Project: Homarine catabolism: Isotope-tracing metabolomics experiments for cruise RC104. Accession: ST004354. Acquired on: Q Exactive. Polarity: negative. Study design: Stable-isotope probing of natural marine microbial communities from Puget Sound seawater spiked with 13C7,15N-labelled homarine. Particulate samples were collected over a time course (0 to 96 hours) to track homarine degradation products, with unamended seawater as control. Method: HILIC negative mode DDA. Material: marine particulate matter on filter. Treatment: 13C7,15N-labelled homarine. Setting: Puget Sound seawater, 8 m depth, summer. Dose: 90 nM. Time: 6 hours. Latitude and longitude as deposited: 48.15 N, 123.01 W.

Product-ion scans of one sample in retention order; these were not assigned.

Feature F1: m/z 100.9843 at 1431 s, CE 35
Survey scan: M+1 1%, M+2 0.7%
56.995:100 58.029:18 60.992:52 71.148:7 83.546:9

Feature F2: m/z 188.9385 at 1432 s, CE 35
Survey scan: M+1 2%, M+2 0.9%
56.995:82 59.984:14 69.979:1 79.895:1 106.040:1 114.964:2 148.051:3 162.066:2 162.959:7 188.939:100

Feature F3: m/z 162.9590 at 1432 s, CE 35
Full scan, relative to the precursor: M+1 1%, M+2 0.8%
56.995:100 60.992:1 96.987:3 122.966:62 140.977:43 162.959:17

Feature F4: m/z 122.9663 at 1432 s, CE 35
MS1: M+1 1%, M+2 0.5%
56.995:100 58.029:5 59.984:37 65.013:12 68.013:5 76.935:4 79.029:5 81.044:16 82.028:4 122.966:10

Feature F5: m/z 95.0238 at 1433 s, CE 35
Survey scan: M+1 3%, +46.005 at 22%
50.002:5 58.971:2 65.013:2 65.997:3 67.029:6 68.013:29 76.969:100 78.918:8 95.024:46

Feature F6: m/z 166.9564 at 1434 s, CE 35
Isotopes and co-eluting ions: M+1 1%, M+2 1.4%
69.097:26 115.150:28 122.966:100 124.050:36 140.977:54

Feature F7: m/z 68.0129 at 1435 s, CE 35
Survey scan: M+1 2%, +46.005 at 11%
50.002:37 65.997:3 68.013:100

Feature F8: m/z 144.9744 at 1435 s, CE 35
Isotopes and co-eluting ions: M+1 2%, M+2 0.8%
56.995:39 60.992:7 64.970:5 65.013:6 65.050:5 77.013:11 104.024:8 105.032:9 118.040:100 130.027:6

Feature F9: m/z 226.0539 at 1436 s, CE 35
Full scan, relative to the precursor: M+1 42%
57.033:71 63.961:4 92.049:11 141.001:44 156.012:100 158.035:4 172.051:7 199.062:11 214.902:12 226.054:67

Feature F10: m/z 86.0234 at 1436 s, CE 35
52.898:1 53.926:1 57.992:3 58.029:4 62.939:1 63.066:1 68.013:4 73.017:1 86.023:100

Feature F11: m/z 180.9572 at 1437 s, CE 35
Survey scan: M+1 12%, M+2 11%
74.993:100 75.993:1 140.965:48 158.975:15 180.957:5

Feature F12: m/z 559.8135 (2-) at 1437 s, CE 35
188.939:15 206.949:7 294.903:15 312.914:8 356.903:3 400.867:62 506.832:22 559.814:100 612.796:15 718.762:6

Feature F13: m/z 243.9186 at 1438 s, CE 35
56.995:22 65.997:2 148.051:2 162.959:8 174.067:2 188.939:100 190.062:2 206.949:49 217.072:5 243.919:9

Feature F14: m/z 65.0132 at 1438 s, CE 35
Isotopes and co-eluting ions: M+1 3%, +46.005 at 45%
64.005:4 65.013:100

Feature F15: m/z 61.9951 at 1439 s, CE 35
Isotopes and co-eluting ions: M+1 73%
60.992:1 61.987:88 61.995:100

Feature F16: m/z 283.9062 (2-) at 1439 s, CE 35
74.993:16 140.965:38 158.975:15 188.939:100 206.949:45 228.932:40 243.919:15 246.930:19 272.922:18 400.868:35

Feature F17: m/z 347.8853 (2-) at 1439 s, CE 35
56.995:13 162.959:6 188.939:100 206.949:38 294.903:66 312.914:32 347.886:13 356.904:7 400.868:81 506.832:11

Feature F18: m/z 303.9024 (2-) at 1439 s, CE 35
74.993:98 140.964:30 180.957:22 188.939:36 206.937:31 206.949:16 224.947:37 294.903:29 312.915:16 400.868:100

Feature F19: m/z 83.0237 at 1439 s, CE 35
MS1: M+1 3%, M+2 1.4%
56.000:1 65.013:4 65.997:2 68.000:2 83.024:100

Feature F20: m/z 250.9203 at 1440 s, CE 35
56.995:3 65.013:3 74.993:100 75.993:7 140.965:6 158.975:3 188.939:36 206.949:17 224.948:4 246.930:10

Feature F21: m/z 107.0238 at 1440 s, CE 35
64.005:10 64.018:3 65.013:100 65.997:28 66.008:5 79.029:1 107.024:18

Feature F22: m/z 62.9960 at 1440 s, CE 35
62.996:100

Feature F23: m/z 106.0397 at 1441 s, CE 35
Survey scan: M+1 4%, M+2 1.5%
64.018:9 65.013:14 65.997:2 77.013:1 79.029:1 95.925:1 106.040:100

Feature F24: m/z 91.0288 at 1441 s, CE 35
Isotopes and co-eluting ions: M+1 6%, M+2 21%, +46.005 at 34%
50.002:21 59.966:1 64.005:1 64.018:4 65.013:2 74.989:5 91.029:100

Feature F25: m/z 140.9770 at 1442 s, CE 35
56.995:2 63.961:3 74.993:100 75.993:4 83.024:3 98.023:3 99.019:2 99.055:2 111.019:2 114.009:2

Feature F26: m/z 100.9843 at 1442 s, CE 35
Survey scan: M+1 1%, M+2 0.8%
56.995:100 57.992:5 60.992:51

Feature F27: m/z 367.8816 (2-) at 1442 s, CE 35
188.939:85 206.949:35 228.931:12 294.903:68 312.914:37 334.896:44 347.886:34 367.882:8 400.867:100 506.832:15

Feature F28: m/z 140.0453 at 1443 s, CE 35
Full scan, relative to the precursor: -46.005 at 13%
60.008:4 74.993:100 82.040:65 83.024:34 97.039:7 98.023:8 98.035:9 99.019:4 113.034:4 140.045:19

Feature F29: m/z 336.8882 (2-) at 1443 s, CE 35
140.964:26 188.939:92 190.943:55 206.949:36 246.930:100 294.903:41 296.908:83 314.919:50 358.908:30 400.868:67

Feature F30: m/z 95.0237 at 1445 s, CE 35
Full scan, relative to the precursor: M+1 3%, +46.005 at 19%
50.002:7 58.971:1 65.013:2 65.997:3 67.029:6 68.013:40 76.969:100 78.918:10 95.024:52
